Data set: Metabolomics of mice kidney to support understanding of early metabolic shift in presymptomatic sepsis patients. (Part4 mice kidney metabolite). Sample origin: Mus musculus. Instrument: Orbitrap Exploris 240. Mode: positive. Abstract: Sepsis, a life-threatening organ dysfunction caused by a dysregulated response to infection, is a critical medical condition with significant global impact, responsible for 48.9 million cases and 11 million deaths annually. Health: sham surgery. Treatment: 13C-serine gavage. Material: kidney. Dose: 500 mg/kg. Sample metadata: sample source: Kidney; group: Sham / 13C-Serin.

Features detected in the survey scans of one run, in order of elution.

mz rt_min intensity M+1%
548.347 9.41 1.5e6 30
405.285 9.41 7.3e5 -
267.268 9.41 3.7e5 -
473.345 9.41 2.9e5 -
271.227 9.41 2.2e5 -
253.216 9.41 2.0e5 -
422.312 9.42 1.7e6 23
271.190 9.42 4.2e5 -
344.227 9.42 3.1e5 -
288.217 9.42 2.1e5 -
741.459 9.42 2.0e5 -
293.173 9.42 1.9e5 -
623.453 9.42 1.9e5 -
697.433 9.43 3.7e5 103
407.294 9.43 2.2e5 -
739.606 9.44 8.3e5 47
719.446 9.44 2.7e5 73
371.327 9.45 1.1e6 22
402.339 9.45 3.2e5 -
393.310 9.45 2.9e5 -
364.227 9.45 2.1e5 -
518.325 9.45 2.0e5 -
675.419 9.46 5.9e5 81
592.373 9.47 1.4e6 29
653.406 9.47 8.8e5 76
390.358 9.47 5.7e5 -
631.393 9.48 1.1e6 82
609.380 9.49 1.3e6 78
615.456 9.49 2.6e5 70
660.489 9.50 2.2e5 -
587.367 9.52 1.8e6 65
556.442 9.52 1.6e6 34
636.399 9.52 1.2e6 35
258.243 9.52 9.7e5 -
601.440 9.52 2.0e5 -
616.462 9.53 3.0e5 -
425.215 9.54 1.1e6 22
107.070 9.54 1.1e6 -
572.437 9.54 3.1e5 -
709.384 9.54 2.3e5 -
395.277 9.54 2.1e5 -
361.222 9.54 2.0e5 -
329.160 9.55 8.1e5 -
528.411 9.55 3.6e5 -
269.209 9.55 3.0e5 -
280.225 9.55 2.5e5 -
264.253 9.55 2.5e5 -
680.426 9.56 8.8e5 34
600.468 9.56 7.8e5 27
484.385 9.56 4.7e5 -
440.358 9.57 5.4e5 30
746.508 9.57 1.8e5 -
291.253 9.58 1.3e6 19
396.332 9.58 6.9e5 -
308.280 9.58 5.7e5 -
335.279 9.58 5.4e5 -
494.324 9.58 5.3e5 33
352.306 9.58 4.7e5 -
433.274 9.58 3.9e5 -
477.301 9.59 1.6e6 60
284.331 9.59 6.5e5 22
936.569 9.59 4.5e5 51
724.452 9.59 4.4e5 39
455.288 9.60 9.2e5 56
330.337 9.60 6.3e5 -
644.495 9.60 2.3e5 -
285.206 9.61 1.5e6 18
892.542 9.61 7.3e5 59
341.172 9.61 2.8e5 -
848.516 9.62 1.1e6 51
433.776 9.64 2.3e5 -
320.243 9.64 2.0e5 -
804.490 9.65 1.2e6 50
375.290 9.65 4.3e5 35
422.311 9.66 1.1e6 21
405.285 9.66 8.5e5 27
395.277 9.66 2.3e5 -
760.464 9.67 1.4e6 45
185.117 9.67 1.0e6 12
397.305 9.67 3.1e5 -
217.143 9.68 1.6e6 10
203.128 9.68 1.6e6 8
716.437 9.68 1.3e6 45
231.159 9.68 8.3e5 -
325.178 9.68 2.7e5 -
227.164 9.68 2.1e5 -
139.112 9.68 1.9e5 -
540.332 9.69 3.7e5 -
672.411 9.70 1.1e6 44
593.443 9.70 2.4e5 -
628.385 9.72 8.1e5 40
318.264 9.73 5.3e5 -
584.359 9.73 5.0e5 48
394.330 9.73 2.7e5 -
496.306 9.73 2.3e5 -
444.362 9.75 4.9e5 29
372.347 9.75 3.5e5 -
343.296 9.78 2.0e5 -
406.121 9.80 2.7e5 -
227.201 9.81 2.6e5 -
214.217 9.87 2.3e5 -
343.332 9.90 7.1e5 21
289.237 9.91 1.8e5 -
285.242 9.94 3.1e5 -
412.378 9.94 2.6e5 -
329.211 9.95 1.9e5 -
590.322 9.97 5.8e5 26
571.429 9.97 2.7e5 33
526.395 9.98 2.0e5 -
463.131 9.99 1.8e6 39
480.157 9.99 4.8e5 41
371.101 9.99 4.6e5 32
445.120 9.99 4.3e5 42
297.083 9.99 3.9e5 -
223.064 9.99 2.7e5 -
167.055 9.99 2.3e5 -
358.241 10.00 1.8e5 -
566.322 10.02 4.1e5 -
542.322 10.04 9.3e5 25
579.535 10.04 1.9e5 -
272.258 10.05 1.3e6 17
353.230 10.05 4.3e5 18
502.293 10.05 4.0e5 32
294.240 10.05 4.0e5 -
614.572 10.06 2.7e5 -
549.416 10.07 1.9e5 69
228.232 10.15 8.7e5 15
250.214 10.15 1.9e5 -
299.258 10.20 7.5e5 21
313.274 10.20 4.7e5 22
261.242 10.25 5.9e5 -
568.340 10.26 5.3e5 34
385.154 10.27 4.3e5 24
326.269 10.27 2.5e5 -
363.172 10.28 6.5e5 30
325.235 10.31 2.9e5 -
544.341 10.34 2.7e5 -
370.295 10.37 4.2e5 -
414.322 10.37 2.6e5 -
520.340 10.39 5.5e5 27
570.356 10.40 4.8e5 34
364.342 10.43 3.6e5 -
471.236 10.43 3.6e5 -
449.254 10.43 2.0e5 -
283.263 10.44 3.6e5 -
444.299 10.44 2.2e5 -
371.101 10.47 6.6e5 28
228.232 10.51 4.1e5 -
408.369 10.56 4.5e5 28
488.325 10.57 5.2e5 24
515.263 10.57 2.7e5 -
250.086 10.59 3.0e5 -
379.238 10.60 4.5e5 28
496.340 10.60 2.7e5 26
557.446 10.60 2.2e5 -
362.212 10.60 2.0e5 -
512.416 10.61 6.2e5 31
546.356 10.61 5.2e5 34
172.133 10.64 8.6e5 9
155.107 10.64 5.0e5 -
188.128 10.64 2.7e5 -
303.253 10.65 1.6e6 13
285.242 10.65 1.3e6 17
194.115 10.65 7.8e5 -
341.209 10.65 4.2e5 29
173.117 10.65 2.2e5 -
452.395 10.69 5.4e5 27
532.352 10.69 5.2e5 29
727.451 10.69 2.0e5 83
732.547 10.70 2.3e5 35
261.221 10.71 1.9e5 -
688.521 10.72 3.8e5 36
705.437 10.72 2.8e5 91
644.494 10.74 4.6e5 -
683.424 10.74 3.8e5 79
600.468 10.78 5.4e5 34
684.293 10.78 1.9e5 -
661.411 10.79 4.6e5 86
496.421 10.80 6.6e5 32
556.442 10.80 6.6e5 -
576.378 10.80 3.1e5 -
639.398 10.81 6.8e5 69
617.385 10.85 7.3e5 72
468.390 10.85 5.0e5 -
595.372 10.87 8.4e5 80
368.425 10.87 3.2e5 -
424.364 10.88 3.4e5 -
336.326 10.88 3.0e5 30
573.359 10.91 8.6e5 72
540.447 10.92 3.7e5 31
628.463 10.92 2.5e5 43
551.345 10.94 8.7e5 69
399.359 10.95 4.7e5 30
776.574 10.98 2.3e5 40
529.332 10.99 7.3e5 68
732.547 11.00 4.1e5 32
584.472 11.00 1.9e5 -
507.319 11.02 6.0e5 61
688.521 11.03 4.8e5 34
255.232 11.03 4.1e5 -
